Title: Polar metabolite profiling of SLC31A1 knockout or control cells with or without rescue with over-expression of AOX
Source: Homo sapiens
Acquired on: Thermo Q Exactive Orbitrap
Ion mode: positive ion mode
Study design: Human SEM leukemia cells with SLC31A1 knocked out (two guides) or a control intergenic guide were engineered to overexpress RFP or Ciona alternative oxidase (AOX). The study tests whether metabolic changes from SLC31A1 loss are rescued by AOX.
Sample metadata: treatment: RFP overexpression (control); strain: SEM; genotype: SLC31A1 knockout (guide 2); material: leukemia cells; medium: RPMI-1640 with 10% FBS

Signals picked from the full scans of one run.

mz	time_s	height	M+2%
250.109	368	8.8e4	-
185.165	368	5.7e4	-
452.928	368	4.8e4	-
457.303	368	3.7e4	-
157.049	368	2.8e4	-
144.085	369	8.7e4	-
477.949	369	8.6e4	-
156.079	369	5.6e4	-
227.212	369	3.9e4	-
203.175	369	3.7e4	-
179.082	369	3.6e4	-
273.108	369	3.3e4	-
109.063	371	2.8e5	-
102.051	371	1.4e5	-
103.052	371	7.7e4	-
410.939	371	5.8e4	-
268.104	371	5.4e4	-
107.065	371	5.1e4	-
337.104	371	3.8e4	-
285.071	371	3.5e4	-
211.071	371	3.4e4	-
85.048	371	3.4e4	-
120.056	371	3.0e4	-
100.112	372	3.3e5	-
450.932	372	2.8e5	-
466.906	372	8.5e4	-
215.074	372	5.0e4	-
222.093	372	4.7e4	-
187.108	372	3.6e4	-
336.128	372	3.6e4	-
193.144	372	3.3e4	-
236.113	372	3.2e4	-
102.060	374	6.8e4	-
846.896	374	4.7e4	-
233.085	375	7.3e4	-
198.043	375	4.4e4	-
818.925	375	3.7e4	-
439.062	375	3.0e4	-
127.087	375	2.7e4	-
198.062	375	2.6e4	-
